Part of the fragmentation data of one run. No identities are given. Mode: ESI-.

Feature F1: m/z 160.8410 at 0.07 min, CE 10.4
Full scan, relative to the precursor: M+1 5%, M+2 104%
- weak [<10%]: 116.930 / 154.443
- medium [10-40%]: 118.030
- strong [>40%]: 160.842

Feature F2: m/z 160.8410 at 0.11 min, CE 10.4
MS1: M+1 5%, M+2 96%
- weak [<10%]: 117.901 / 143.886
- strong [>40%]: 117.035 / 160.841

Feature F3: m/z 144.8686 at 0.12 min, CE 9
- medium [10-40%]: 114.893
- strong [>40%]: 144.869

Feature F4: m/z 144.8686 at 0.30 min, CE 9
- medium [10-40%]: 101.052 / 104.956
- strong [>40%]: 144.868

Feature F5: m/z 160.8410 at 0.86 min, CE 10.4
- weak [<10%]: 118.029 / 119.061
- medium [10-40%]: 116.929 / 119.035 / 145.893
- strong [>40%]: 160.843

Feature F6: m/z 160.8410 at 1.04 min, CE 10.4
- weak [<10%]: 160.808
- strong [>40%]: 160.840

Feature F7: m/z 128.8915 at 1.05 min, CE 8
- weak [<10%]: 121.547
- strong [>40%]: 128.891

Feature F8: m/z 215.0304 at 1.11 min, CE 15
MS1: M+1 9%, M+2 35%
- medium [10-40%]: 120.906 / 125.870 / 148.862 / 176.895 / 203.821
- strong [>40%]: 102.982 / 113.021 / 129.017 / 166.991 / 178.832

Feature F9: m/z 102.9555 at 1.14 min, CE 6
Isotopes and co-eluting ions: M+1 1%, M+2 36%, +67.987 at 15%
- strong [>40%]: 102.954

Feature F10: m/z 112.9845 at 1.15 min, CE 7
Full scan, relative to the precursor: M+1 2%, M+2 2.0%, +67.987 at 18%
- strong [>40%]: 112.988

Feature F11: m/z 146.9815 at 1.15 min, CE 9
- medium [10-40%]: 104.960 / 119.067
- strong [>40%]: 119.045 / 146.980

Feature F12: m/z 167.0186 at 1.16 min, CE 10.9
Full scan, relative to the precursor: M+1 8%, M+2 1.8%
- weak [<10%]: 136.863
- medium [10-40%]: 134.940
- strong [>40%]: 124.014 / 167.018

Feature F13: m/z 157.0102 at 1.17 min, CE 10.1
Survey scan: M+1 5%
- medium [10-40%]: 113.018 / 113.062
- strong [>40%]: 111.899 / 112.903 / 112.995 / 114.990

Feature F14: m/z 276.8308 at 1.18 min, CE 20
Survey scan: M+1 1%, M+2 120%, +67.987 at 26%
- weak [<10%]: 185.016
- medium [10-40%]: 162.948 / 171.006 / 187.036 / 188.041 / 189.058 / 217.047 / 219.061
- strong [>40%]: 115.019 / 157.030

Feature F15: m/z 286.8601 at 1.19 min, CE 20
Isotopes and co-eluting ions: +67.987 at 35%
- medium [10-40%]: 108.983 / 154.024 / 160.182 / 160.998 / 201.052 / 206.989 / 240.982 / 266.987 / 268.980
- strong [>40%]: 102.954

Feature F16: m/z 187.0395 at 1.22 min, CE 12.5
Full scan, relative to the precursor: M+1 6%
- medium [10-40%]: 101.013 / 114.012 / 129.056 / 169.859 / 175.064
- strong [>40%]: 109.030 / 115.018 / 116.995 / 149.899 / 187.042

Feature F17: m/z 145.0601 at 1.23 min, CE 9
- medium [10-40%]: 102.036 / 109.022 / 127.036 / 145.060
- strong [>40%]: 127.052

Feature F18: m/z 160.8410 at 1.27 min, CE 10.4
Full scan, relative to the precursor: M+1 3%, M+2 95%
- weak [<10%]: 142.997
- strong [>40%]: 160.840

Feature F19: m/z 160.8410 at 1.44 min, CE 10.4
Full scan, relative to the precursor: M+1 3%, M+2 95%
- medium [10-40%]: 103.403
- strong [>40%]: 160.839

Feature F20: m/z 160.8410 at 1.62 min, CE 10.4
- weak [<10%]: 118.029
- medium [10-40%]: 111.707
- strong [>40%]: 160.843

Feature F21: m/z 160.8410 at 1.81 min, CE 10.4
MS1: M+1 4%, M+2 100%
- weak [<10%]: 134.375
- strong [>40%]: 160.841

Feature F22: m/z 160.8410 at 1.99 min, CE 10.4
- medium [10-40%]: 118.017 / 118.029 / 129.869
- strong [>40%]: 102.039 / 160.843

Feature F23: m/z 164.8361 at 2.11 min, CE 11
- medium [10-40%]: 120.940
- strong [>40%]: 116.998 / 121.032 / 127.869 / 132.870

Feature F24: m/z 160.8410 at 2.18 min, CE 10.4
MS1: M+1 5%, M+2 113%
- weak [<10%]: 101.792
- medium [10-40%]: 118.022
- strong [>40%]: 160.841

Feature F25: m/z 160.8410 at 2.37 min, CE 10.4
- medium [10-40%]: 116.925
- strong [>40%]: 118.014

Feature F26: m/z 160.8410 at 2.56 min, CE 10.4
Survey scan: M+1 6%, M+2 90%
- strong [>40%]: 116.919 / 160.839

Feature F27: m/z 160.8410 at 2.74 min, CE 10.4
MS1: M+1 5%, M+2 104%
- strong [>40%]: 114.906 / 118.013 / 140.978

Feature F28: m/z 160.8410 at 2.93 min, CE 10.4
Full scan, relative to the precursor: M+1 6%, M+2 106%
- weak [<10%]: 126.282
- strong [>40%]: 160.840

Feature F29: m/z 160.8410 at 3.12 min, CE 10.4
- weak [<10%]: 116.926
- medium [10-40%]: 120.994
- strong [>40%]: 160.842

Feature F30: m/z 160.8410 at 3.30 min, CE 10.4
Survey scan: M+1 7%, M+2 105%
- medium [10-40%]: 119.007
- strong [>40%]: 118.031 / 160.840

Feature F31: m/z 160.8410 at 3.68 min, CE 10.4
- medium [10-40%]: 138.178
- strong [>40%]: 160.841

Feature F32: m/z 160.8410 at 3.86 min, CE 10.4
- medium [10-40%]: 118.019 / 118.976
- strong [>40%]: 160.839

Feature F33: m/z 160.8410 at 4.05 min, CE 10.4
- weak [<10%]: 120.933 / 156.880
- medium [10-40%]: 118.029 / 132.978
- strong [>40%]: 160.841

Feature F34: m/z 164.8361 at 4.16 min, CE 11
- weak [<10%]: 116.997
- medium [10-40%]: 108.021 / 117.999 / 120.933 / 147.894
- strong [>40%]: 164.835

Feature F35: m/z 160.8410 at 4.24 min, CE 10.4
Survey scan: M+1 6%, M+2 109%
- weak [<10%]: 128.882
- medium [10-40%]: 118.029 / 119.011 / 119.041
- strong [>40%]: 160.840

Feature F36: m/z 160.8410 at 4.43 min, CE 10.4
- medium [10-40%]: 143.865
- strong [>40%]: 118.032 / 119.014 / 160.838

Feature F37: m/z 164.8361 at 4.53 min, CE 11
- weak [<10%]: 118.013 / 136.970
- medium [10-40%]: 117.988 / 123.885 / 136.930 / 147.005
- strong [>40%]: 164.835

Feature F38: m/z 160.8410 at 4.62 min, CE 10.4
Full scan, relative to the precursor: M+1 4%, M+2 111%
- medium [10-40%]: 116.025 / 118.150
- strong [>40%]: 160.840

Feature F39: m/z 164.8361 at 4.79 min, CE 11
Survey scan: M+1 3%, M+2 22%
- strong [>40%]: 123.044 / 164.832

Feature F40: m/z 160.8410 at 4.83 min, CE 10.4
- weak [<10%]: 138.878
- medium [10-40%]: 116.904 / 118.023 / 122.970 / 138.860
- strong [>40%]: 125.888 / 160.841

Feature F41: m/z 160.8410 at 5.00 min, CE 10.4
- weak [<10%]: 134.674
- medium [10-40%]: 116.912
- strong [>40%]: 118.029 / 160.840

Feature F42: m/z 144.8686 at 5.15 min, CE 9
- medium [10-40%]: 102.037
- strong [>40%]: 104.021 / 144.868

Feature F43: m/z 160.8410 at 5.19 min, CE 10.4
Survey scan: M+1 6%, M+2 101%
- weak [<10%]: 118.031 / 123.891
- medium [10-40%]: 118.923 / 119.033
- strong [>40%]: 160.843

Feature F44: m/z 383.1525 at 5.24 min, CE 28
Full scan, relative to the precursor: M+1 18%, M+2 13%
- medium [10-40%]: 238.990 / 255.000 / 260.996 / 268.965 / 278.989 / 284.993 / 293.118 / 299.980 / 322.985
- strong [>40%]: 383.148

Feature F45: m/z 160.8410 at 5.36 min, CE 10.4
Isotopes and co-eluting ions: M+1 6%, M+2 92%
- weak [<10%]: 147.175
- medium [10-40%]: 116.923 / 118.029 / 127.873
- strong [>40%]: 160.837

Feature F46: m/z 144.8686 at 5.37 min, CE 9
- medium [10-40%]: 113.990
- strong [>40%]: 144.869

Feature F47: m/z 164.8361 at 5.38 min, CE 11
- weak [<10%]: 127.880
- medium [10-40%]: 119.010 / 120.925 / 125.005 / 144.990
- strong [>40%]: 164.835

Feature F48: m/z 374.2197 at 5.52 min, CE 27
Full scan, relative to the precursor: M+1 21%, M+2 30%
- strong [>40%]: 165.927 / 193.122 / 201.014 / 204.978 / 223.000 / 242.995 / 261.007 / 268.965 / 277.994 / 304.982

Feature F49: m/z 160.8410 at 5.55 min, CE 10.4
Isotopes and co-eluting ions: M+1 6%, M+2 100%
- medium [10-40%]: 118.028 / 127.868 / 129.872
- strong [>40%]: 160.839

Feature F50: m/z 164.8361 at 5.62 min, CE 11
- weak [<10%]: 120.935
- medium [10-40%]: 102.965 / 116.989 / 121.009 / 124.008 / 134.888 / 137.057
- strong [>40%]: 164.835

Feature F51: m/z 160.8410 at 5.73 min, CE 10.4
- weak [<10%]: 118.054 / 118.900 / 118.919 / 142.993
- medium [10-40%]: 118.024 / 119.032 / 120.938
- strong [>40%]: 160.840

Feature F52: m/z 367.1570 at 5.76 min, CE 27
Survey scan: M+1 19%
- weak [<10%]: 128.898 / 148.987 / 186.999 / 199.001 / 218.975 / 233.001 / 264.984
- medium [10-40%]: 278.986 / 328.973
- strong [>40%]: 367.155

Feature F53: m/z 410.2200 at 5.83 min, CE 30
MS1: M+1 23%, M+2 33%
- strong [>40%]: 113.019 / 142.984 / 156.959 / 161.905 / 245.005 / 259.993 / 264.999 / 353.001 / 374.196 / 374.234

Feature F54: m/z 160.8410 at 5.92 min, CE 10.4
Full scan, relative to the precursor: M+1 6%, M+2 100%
- weak [<10%]: 100.923 / 115.018
- medium [10-40%]: 116.927 / 118.032 / 158.990
- strong [>40%]: 160.839

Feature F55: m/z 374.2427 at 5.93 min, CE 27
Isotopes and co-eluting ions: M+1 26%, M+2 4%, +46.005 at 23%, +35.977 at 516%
- weak [<10%]: 232.101 / 246.980 / 268.983 / 290.162 / 307.985 / 329.006 / 334.991 / 354.984 / 356.995
- strong [>40%]: 374.243

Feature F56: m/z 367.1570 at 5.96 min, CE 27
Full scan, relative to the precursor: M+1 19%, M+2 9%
- weak [<10%]: 131.022 / 138.086 / 167.001 / 204.976 / 216.989 / 232.973 / 246.991 / 258.981 / 278.976
- strong [>40%]: 367.156

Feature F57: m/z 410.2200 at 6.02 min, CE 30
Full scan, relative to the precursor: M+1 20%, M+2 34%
- strong [>40%]: 118.988 / 192.984 / 212.996 / 233.005 / 237.015 / 250.997 / 284.988 / 374.186 / 374.220 / 374.246

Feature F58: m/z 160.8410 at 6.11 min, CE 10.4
- weak [<10%]: 117.190 / 143.856
- strong [>40%]: 160.841

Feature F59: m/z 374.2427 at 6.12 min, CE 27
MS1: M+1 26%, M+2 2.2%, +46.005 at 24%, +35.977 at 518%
- weak [<10%]: 112.923 / 128.887 / 182.986 / 183.006 / 260.979 / 290.182 / 354.961 / 354.984
- medium [10-40%]: 232.109
- strong [>40%]: 374.242

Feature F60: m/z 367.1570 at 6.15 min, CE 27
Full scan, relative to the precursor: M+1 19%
- weak [<10%]: 142.993 / 154.008 / 160.830 / 188.976 / 240.989 / 249.000 / 280.969 / 287.142 / 298.983
- strong [>40%]: 367.156

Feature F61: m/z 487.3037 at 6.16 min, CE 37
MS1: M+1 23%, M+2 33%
- medium [10-40%]: 100.060 / 112.921 / 114.909 / 120.011 / 133.040 / 144.047 / 246.985
- strong [>40%]: 143.043 / 177.033 / 302.985

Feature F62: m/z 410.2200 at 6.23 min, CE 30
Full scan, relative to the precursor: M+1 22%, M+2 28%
- strong [>40%]: 112.977 / 208.972 / 228.957 / 233.978 / 240.992 / 266.986 / 271.002 / 272.958 / 285.030 / 327.185

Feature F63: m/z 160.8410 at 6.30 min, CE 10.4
- medium [10-40%]: 114.900 / 118.995 / 143.844
- strong [>40%]: 160.842

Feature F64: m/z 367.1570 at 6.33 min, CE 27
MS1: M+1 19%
- weak [<10%]: 194.986 / 236.882 / 236.989 / 276.973 / 280.991 / 302.984 / 303.743 / 331.012 / 352.693
- strong [>40%]: 367.158

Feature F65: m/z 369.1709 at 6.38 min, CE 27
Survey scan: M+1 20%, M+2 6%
- weak [<10%]: 113.017 / 158.008 / 167.014 / 182.979 / 185.024 / 235.001 / 302.958 / 310.966 / 328.973
- strong [>40%]: 369.170

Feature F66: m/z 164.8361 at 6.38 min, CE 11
- weak [<10%]: 109.026
- medium [10-40%]: 103.963 / 120.937 / 147.996
- strong [>40%]: 164.839

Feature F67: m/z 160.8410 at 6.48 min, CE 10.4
- medium [10-40%]: 142.990
- strong [>40%]: 118.028 / 160.839

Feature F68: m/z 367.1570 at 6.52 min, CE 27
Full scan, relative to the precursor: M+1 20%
- weak [<10%]: 116.990 / 117.025 / 157.055 / 256.979 / 262.991 / 282.997 / 288.152 / 290.971 / 328.982
- strong [>40%]: 367.156

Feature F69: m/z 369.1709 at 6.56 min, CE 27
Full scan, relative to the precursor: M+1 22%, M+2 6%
- weak [<10%]: 116.960 / 116.984 / 156.102 / 225.994 / 276.104 / 284.928 / 290.986 / 302.991 / 328.979
- strong [>40%]: 369.171

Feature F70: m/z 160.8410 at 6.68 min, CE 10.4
- medium [10-40%]: 160.825
- strong [>40%]: 160.843

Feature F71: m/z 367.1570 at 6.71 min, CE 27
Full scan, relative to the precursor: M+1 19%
- weak [<10%]: 116.993 / 153.070 / 192.965 / 198.985 / 202.988 / 244.958 / 254.948 / 328.977 / 349.008
- strong [>40%]: 367.156

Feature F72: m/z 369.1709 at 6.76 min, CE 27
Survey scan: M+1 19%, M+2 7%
- weak [<10%]: 109.068 / 135.021 / 149.096 / 198.983 / 238.991 / 246.999 / 288.936 / 304.922 / 335.226
- strong [>40%]: 369.172

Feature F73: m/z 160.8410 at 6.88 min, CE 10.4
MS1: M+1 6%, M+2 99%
- weak [<10%]: 118.032 / 129.860
- strong [>40%]: 142.964 / 160.839

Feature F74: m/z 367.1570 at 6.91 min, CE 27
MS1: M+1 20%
- weak [<10%]: 169.063 / 199.989 / 240.983 / 250.995 / 264.993 / 329.040 / 346.993 / 348.989 / 349.023
- strong [>40%]: 367.156

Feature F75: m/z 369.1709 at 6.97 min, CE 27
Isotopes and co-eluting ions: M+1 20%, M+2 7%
- weak [<10%]: 118.989 / 125.100 / 133.010 / 186.978 / 214.988 / 254.985 / 264.989 / 274.856 / 328.954
- strong [>40%]: 369.170

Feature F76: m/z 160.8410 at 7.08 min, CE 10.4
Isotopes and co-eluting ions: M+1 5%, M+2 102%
- weak [<10%]: 116.927 / 118.029
- medium [10-40%]: 149.050
- strong [>40%]: 160.839

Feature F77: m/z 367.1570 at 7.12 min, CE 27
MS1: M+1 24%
- weak [<10%]: 194.978 / 233.000 / 270.970 / 288.973 / 299.008 / 306.970 / 326.984 / 328.986 / 340.984
- strong [>40%]: 367.153

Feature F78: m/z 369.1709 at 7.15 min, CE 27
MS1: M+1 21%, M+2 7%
- weak [<10%]: 125.099 / 128.997 / 204.988 / 264.005 / 302.985 / 308.985 / 328.982 / 348.989 / 350.987
- strong [>40%]: 369.170

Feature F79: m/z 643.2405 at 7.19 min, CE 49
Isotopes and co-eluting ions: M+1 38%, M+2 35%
- strong [>40%]: 127.039 / 166.038 / 178.988 / 254.945 / 272.983 / 280.957 / 350.985 / 352.955 / 356.991 / 400.985

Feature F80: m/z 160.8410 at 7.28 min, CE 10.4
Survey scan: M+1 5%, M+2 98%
- weak [<10%]: 119.993
- medium [10-40%]: 135.129
- strong [>40%]: 160.841

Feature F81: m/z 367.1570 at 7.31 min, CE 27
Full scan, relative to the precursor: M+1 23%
- weak [<10%]: 161.002 / 216.988 / 244.982 / 245.007 / 248.966 / 278.987 / 302.972 / 308.978 / 338.989
- strong [>40%]: 367.156

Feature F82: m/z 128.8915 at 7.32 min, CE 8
- medium [10-40%]: 110.998 / 114.019
- strong [>40%]: 128.890

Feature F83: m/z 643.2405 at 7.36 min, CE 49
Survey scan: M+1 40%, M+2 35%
- strong [>40%]: 210.029 / 236.998 / 238.981 / 262.952 / 302.967 / 328.969 / 347.000 / 354.972 / 371.005 / 380.992

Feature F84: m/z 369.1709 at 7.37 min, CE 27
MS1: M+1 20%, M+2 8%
- weak [<10%]: 112.985 / 128.997 / 214.982 / 217.975 / 238.969 / 290.990 / 328.986 / 348.976 / 352.983
- strong [>40%]: 369.173

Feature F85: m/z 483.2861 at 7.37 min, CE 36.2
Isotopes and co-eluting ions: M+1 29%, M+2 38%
- medium [10-40%]: 238.001
- strong [>40%]: 115.077 / 290.982 / 322.986 / 328.982 / 340.980 / 396.992 / 399.290 / 448.302 / 449.311

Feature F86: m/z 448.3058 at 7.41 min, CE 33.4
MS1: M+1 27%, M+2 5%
- weak [<10%]: 197.001 / 260.996 / 278.983 / 292.232 / 340.986 / 368.974 / 390.941
- medium [10-40%]: 386.290 / 411.999
- strong [>40%]: 448.304

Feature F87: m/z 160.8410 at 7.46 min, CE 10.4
- medium [10-40%]: 114.999 / 119.011 / 140.993
- strong [>40%]: 160.843

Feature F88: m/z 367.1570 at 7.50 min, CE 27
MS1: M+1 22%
- weak [<10%]: 149.048 / 255.008 / 283.081 / 304.976 / 305.977 / 328.967 / 330.975 / 348.969 / 348.993
- strong [>40%]: 367.157

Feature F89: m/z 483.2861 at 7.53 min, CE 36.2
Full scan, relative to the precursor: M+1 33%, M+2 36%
- medium [10-40%]: 123.004 / 199.988 / 290.985 / 302.987 / 313.008 / 331.228 / 384.988 / 399.292
- strong [>40%]: 448.277 / 448.305

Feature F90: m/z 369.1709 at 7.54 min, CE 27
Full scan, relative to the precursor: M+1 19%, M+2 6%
- weak [<10%]: 216.987 / 252.975 / 289.011 / 290.977 / 302.986 / 310.991 / 330.989 / 349.979 / 351.008
- strong [>40%]: 369.172

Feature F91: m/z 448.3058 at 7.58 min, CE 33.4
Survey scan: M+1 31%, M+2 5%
- weak [<10%]: 202.992 / 278.986 / 342.991 / 344.975 / 348.987 / 390.981
- medium [10-40%]: 368.976 / 386.231 / 386.310
- strong [>40%]: 448.304

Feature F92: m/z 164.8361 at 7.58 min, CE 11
- medium [10-40%]: 121.834
- strong [>40%]: 114.999 / 116.995 / 144.990 / 146.972 / 164.835

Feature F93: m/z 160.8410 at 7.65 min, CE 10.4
- medium [10-40%]: 134.024 / 140.993
- strong [>40%]: 160.838

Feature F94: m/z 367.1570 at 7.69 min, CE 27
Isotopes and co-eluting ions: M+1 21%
- weak [<10%]: 194.983 / 216.966 / 235.019 / 266.983 / 298.992 / 302.986 / 316.981
- medium [10-40%]: 170.064 / 240.986
- strong [>40%]: 367.158

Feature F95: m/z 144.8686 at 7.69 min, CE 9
- weak [<10%]: 102.034
- medium [10-40%]: 102.052 / 116.976 / 117.043 / 119.033 / 143.097
- strong [>40%]: 144.869

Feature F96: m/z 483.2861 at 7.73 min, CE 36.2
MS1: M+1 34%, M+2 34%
- medium [10-40%]: 278.982 / 378.986
- strong [>40%]: 290.984 / 292.983 / 318.982 / 342.986 / 399.293 / 448.239 / 448.306 / 449.311

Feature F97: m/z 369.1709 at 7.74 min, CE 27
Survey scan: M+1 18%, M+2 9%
- weak [<10%]: 192.985 / 216.988 / 306.959 / 308.994 / 330.992
- medium [10-40%]: 204.989 / 266.984 / 290.984 / 352.970
- strong [>40%]: 369.169

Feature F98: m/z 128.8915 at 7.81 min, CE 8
- weak [<10%]: 128.865
- medium [10-40%]: 128.985 / 128.997
- strong [>40%]: 128.892

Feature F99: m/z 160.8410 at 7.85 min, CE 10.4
- weak [<10%]: 128.902
- medium [10-40%]: 102.993 / 116.912 / 118.029 / 121.011 / 142.985 / 143.986
- strong [>40%]: 160.839

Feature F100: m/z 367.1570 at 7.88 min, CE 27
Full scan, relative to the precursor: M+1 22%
- weak [<10%]: 340.988 / 341.980
- medium [10-40%]: 133.010 / 223.988 / 268.978 / 300.992 / 306.961 / 326.985 / 328.982
- strong [>40%]: 367.156

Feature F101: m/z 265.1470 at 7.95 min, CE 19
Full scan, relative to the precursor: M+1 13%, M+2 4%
- weak [<10%]: 130.994 / 148.859 / 244.986 / 246.997
- medium [10-40%]: 178.989 / 179.028 / 185.875 / 216.989 / 247.016
- strong [>40%]: 265.146

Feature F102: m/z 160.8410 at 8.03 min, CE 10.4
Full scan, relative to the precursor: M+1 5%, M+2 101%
- medium [10-40%]: 116.926 / 135.013
- strong [>40%]: 160.840

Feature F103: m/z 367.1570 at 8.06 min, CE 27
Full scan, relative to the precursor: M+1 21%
- weak [<10%]: 140.978 / 236.185 / 252.992 / 304.958 / 310.872 / 346.973
- medium [10-40%]: 265.148 / 328.982 / 328.999
- strong [>40%]: 367.156

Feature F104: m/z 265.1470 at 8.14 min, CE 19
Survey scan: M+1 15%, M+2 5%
- weak [<10%]: 116.868 / 146.866 / 148.866 / 173.910 / 185.878 / 190.992 / 221.003 / 227.876 / 247.994
- strong [>40%]: 265.146

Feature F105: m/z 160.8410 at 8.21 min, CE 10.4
- medium [10-40%]: 118.011 / 120.012
- strong [>40%]: 160.840

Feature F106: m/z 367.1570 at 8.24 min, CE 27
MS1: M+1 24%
- weak [<10%]: 104.993 / 149.098 / 282.974 / 290.924 / 290.984 / 328.969 / 346.989 / 348.976 / 355.772
- strong [>40%]: 367.158

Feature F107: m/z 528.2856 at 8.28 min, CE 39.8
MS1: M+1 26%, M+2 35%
- weak [<10%]: 152.996 / 168.042 / 224.067 / 242.067 / 255.232 / 302.985
- medium [10-40%]: 254.218
- strong [>40%]: 253.216

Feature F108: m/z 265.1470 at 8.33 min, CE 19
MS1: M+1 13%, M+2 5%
- medium [10-40%]: 148.864 / 209.011 / 248.987
- strong [>40%]: 109.968 / 158.845 / 168.991 / 214.980 / 216.989 / 218.984 / 230.933

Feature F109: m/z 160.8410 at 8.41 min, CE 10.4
- weak [<10%]: 118.029 / 134.033
- strong [>40%]: 160.838

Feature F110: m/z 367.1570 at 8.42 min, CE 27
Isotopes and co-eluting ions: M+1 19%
- weak [<10%]: 143.022 / 280.983 / 340.983 / 357.009
- medium [10-40%]: 109.008 / 264.994 / 276.956 / 302.984 / 302.999
- strong [>40%]: 367.158

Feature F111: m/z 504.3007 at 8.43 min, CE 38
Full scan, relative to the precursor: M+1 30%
- weak [<10%]: 168.042 / 224.067 / 228.203 / 242.079 / 281.235 / 288.987
- medium [10-40%]: 227.201 / 280.235
- strong [>40%]: 279.232

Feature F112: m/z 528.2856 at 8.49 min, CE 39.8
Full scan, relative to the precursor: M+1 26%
- weak [<10%]: 152.994 / 168.041 / 224.066 / 242.079
- medium [10-40%]: 254.221 / 256.236
- strong [>40%]: 253.216 / 255.231

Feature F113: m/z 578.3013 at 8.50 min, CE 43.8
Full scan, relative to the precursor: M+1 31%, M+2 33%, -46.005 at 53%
- weak [<10%]: 221.111 / 242.080
- medium [10-40%]: 152.994 / 168.041 / 224.066 / 231.211 / 303.176 / 304.233 / 390.981
- strong [>40%]: 303.231

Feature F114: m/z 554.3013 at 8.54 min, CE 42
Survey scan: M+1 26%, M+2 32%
- weak [<10%]: 168.045 / 224.066
- medium [10-40%]: 280.234
- strong [>40%]: 279.232

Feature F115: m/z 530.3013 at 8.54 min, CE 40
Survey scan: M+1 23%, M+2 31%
- weak [<10%]: 224.068 / 242.080 / 253.217
- medium [10-40%]: 256.235
- strong [>40%]: 255.232

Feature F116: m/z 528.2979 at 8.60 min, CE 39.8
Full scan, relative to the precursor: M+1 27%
- weak [<10%]: 168.042 / 224.067
- medium [10-40%]: 253.216 / 256.235
- strong [>40%]: 255.232

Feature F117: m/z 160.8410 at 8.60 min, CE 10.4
- weak [<10%]: 118.013 / 118.044 / 119.035
- medium [10-40%]: 118.029
- strong [>40%]: 160.841

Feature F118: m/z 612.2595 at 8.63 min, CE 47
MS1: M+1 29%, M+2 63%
- strong [>40%]: 116.927 / 134.890 / 154.994 / 224.068 / 279.229 / 314.978 / 334.990 / 364.963 / 364.983 / 408.987

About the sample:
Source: Homo sapiens
Mass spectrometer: Agilent 6550 QTOF
Preparation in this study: Chloroform-methanol (2:1) extraction split into aqueous and organic fractions, reconstituted in methanol-water with reserpine internal standard; HILIC and RPLC on Agilent 6550 Q-TOF, positive and negative ionization.
Method: RPLC negative mode
Clinical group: unexplained infertility
Material: follicular fluid
Sample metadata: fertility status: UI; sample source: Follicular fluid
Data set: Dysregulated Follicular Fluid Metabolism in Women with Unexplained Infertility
